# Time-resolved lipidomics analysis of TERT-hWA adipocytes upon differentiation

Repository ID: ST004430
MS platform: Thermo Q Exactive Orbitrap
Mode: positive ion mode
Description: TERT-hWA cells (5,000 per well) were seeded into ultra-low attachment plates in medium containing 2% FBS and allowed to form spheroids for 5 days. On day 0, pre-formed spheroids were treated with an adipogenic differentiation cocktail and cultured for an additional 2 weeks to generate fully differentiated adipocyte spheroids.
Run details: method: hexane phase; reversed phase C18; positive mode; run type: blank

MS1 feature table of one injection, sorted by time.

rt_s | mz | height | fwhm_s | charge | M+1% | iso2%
1980 | 302.8918 | 1.1e4 | 14 | - | - | -
1980 | 674.8547 | 1.1e4 | 14 | - | - | -
1980 | 399.3478 | 7.3e3 | 96 | - | - | -
1983 | 492.8855 | 7.3e4 | 27 | - | - | -
1983 | 414.8779 | 4.7e4 | 27 | - | - | -
1983 | 482.8655 | 4.0e4 | 25 | - | - | -
1983 | 510.8162 | 4.0e4 | 22 | - | - | -
1983 | 618.8397 | 2.8e4 | 22 | - | - | -
1983 | 355.2872 | 2.6e4 | 47 | - | - | -
1983 | 702.8053 | 2.2e4 | 19 | - | - | -
1983 | 770.7927 | 1.9e4 | 16 | - | - | -
1983 | 606.8669 | 1.6e4 | 27 | - | - | -
1983 | 838.7798 | 1.5e4 | 16 | - | - | -
1983 | 458.8020 | 1.3e4 | 19 | - | - | -
1983 | 466.8793 | 1.2e4 | 16 | - | - | -
1983 | 390.8143 | 1.2e4 | 19 | - | - | -
1985 | 374.8401 | 7.2e4 | 27 | - | - | -
1985 | 442.8281 | 5.6e4 | 25 | - | - | -
1985 | 566.8305 | 4.1e4 | 27 | - | - | -
1985 | 358.8548 | 3.2e4 | 27 | - | - | -
1985 | 634.8188 | 2.8e4 | 19 | - | - | -
1985 | 312.8520 | 2.0e4 | 41 | - | - | -
1985 | 322.8265 | 1.5e4 | 36 | - | - | -
1985 | 582.8034 | 1.5e4 | 25 | - | - | -
1985 | 556.8066 | 1.4e4 | 33 | - | - | -
1985 | 516.7731 | 1.4e4 | 19 | - | - | -
1985 | 330.9039 | 1.2e4 | 30 | - | - | -
1985 | 692.7822 | 1.2e4 | 11 | - | - | -
1985 | 360.8515 | 1.2e4 | 14 | - | - | -
1985 | 718.7778 | 1.1e4 | 11 | - | - | -
1985 | 624.7957 | 1.1e4 | 19 | - | - | -
1985 | 356.1927 | 8.9e3 | 63 | - | - | -
1985 | 472.8368 | 8.6e3 | 16 | - | - | -
1985 | 400.9137 | 8.3e3 | 16 | - | - | -
1985 | 528.8570 | 8.1e3 | 11 | - | - | -
1985 | 764.7766 | 7.8e3 | 19 | - | - | -
1988 | 346.8894 | 6.0e4 | 33 | 1 | 15 | 18
1988 | 420.8345 | 2.4e4 | 25 | - | - | -
1988 | 538.8792 | 2.2e4 | 27 | - | - | -
1988 | 514.8154 | 2.1e4 | 27 | - | - | -
1988 | 432.7999 | 1.4e4 | 25 | - | - | -
1988 | 640.7759 | 1.3e4 | 27 | - | - | -
1988 | 680.8108 | 1.3e4 | 22 | - | - | -
1988 | 708.7620 | 1.3e4 | 16 | - | - | -
1988 | 318.9382 | 1.2e4 | 27 | - | - | -
1988 | 690.8306 | 9.7e3 | 16 | - | - | -
1988 | 588.7607 | 9.4e3 | 16 | - | - | -
1991 | 278.9016 | 6.0e4 | 58 | 1 | 17 | 20
1991 | 352.8462 | 3.4e4 | 47 | - | - | -
1991 | 470.8921 | 2.7e4 | 39 | - | - | -
1991 | 572.7876 | 2.1e4 | 27 | - | - | -
1991 | 612.8228 | 1.7e4 | 33 | - | - | -
1991 | 448.7848 | 1.5e4 | 25 | - | - | -
1991 | 386.7957 | 1.2e4 | 47 | - | - | -
1991 | 251.9407 | 1.0e4 | 47 | - | - | -
1991 | 520.7723 | 1.0e4 | 36 | - | - | -
1991 | 504.8424 | 1.0e4 | 16 | - | - | -
1991 | 618.7789 | 9.5e3 | 33 | - | - | -
1991 | 314.8473 | 8.7e3 | 25 | - | - | -
1991 | 377.8419 | 8.5e3 | 27 | - | - | -
1991 | 317.8864 | 8.0e3 | 16 | - | - | -
1991 | 351.8550 | 7.5e3 | 27 | - | - | -
1991 | 477.8482 | 6.8e3 | 14 | - | - | -
1994 | 578.7443 | 1.4e4 | 58 | - | - | -
1994 | 696.7877 | 1.2e4 | 82 | - | - | -
1994 | 546.7545 | 1.1e4 | 25 | - | - | -
1994 | 285.8912 | 1.1e4 | 47 | - | - | -
1994 | 308.8483 | 1.0e4 | 19 | - | - | -
1994 | 262.9162 | 9.9e3 | 38 | - | - | -
1994 | 562.7603 | 9.5e3 | 16 | - | - | -
1994 | 394.9735 | 8.7e3 | 38 | - | - | -
1994 | 366.8086 | 8.3e3 | 39 | - | - | -
1996 | 402.9035 | 3.8e4 | 63 | 1 | 24 | -
1996 | 472.7957 | 1.1e4 | 22 | - | - | -
1996 | 304.0251 | 1.0e4 | 88 | - | - | -
1996 | 420.9012 | 8.8e3 | 33 | - | - | -
1996 | 384.8327 | 8.5e3 | 63 | - | - | -
1996 | 386.9258 | 8.2e3 | 19 | - | - | -
1996 | 702.7451 | 8.0e3 | 22 | - | - | -
1996 | 644.7743 | 8.0e3 | 27 | - | - | -
1999 | 414.8175 | 8.8e3 | 27 | - | - | -
2002 | 270.9717 | 2.8e4 | 66 | - | - | -
2002 | 334.9156 | 2.8e4 | 82 | - | - | -
2002 | 482.8038 | 1.3e4 | 44 | - | - | -
2002 | 634.7581 | 1.2e4 | 63 | - | - | -
2002 | 640.7130 | 6.6e3 | 19 | - | - | -
2004 | 330.8636 | 2.6e4 | 60 | - | - | -
2004 | 408.8606 | 1.5e4 | 47 | - | - | -
2004 | 341.9783 | 8.6e3 | 49 | - | - | -
2004 | 341.9050 | 8.6e3 | 49 | - | - | -
2004 | 624.7320 | 8.3e3 | 55 | - | - | -
2004 | 538.8188 | 7.9e3 | 27 | - | - | -
2004 | 674.7932 | 7.8e3 | 27 | - | - | -
2004 | 328.2855 | 7.6e3 | 19 | - | - | -
2007 | 436.8547 | 1.1e4 | 52 | - | - | -
2007 | 328.2340 | 7.8e3 | 69 | - | - | -
2007 | 254.1760 | 7.5e3 | 33 | - | - | -
2007 | 296.0465 | 6.8e3 | 19 | - | - | -
2010 | 381.8995 | 1.4e4 | 74 | - | - | -
2010 | 307.9548 | 1.4e4 | 79 | - | - | -
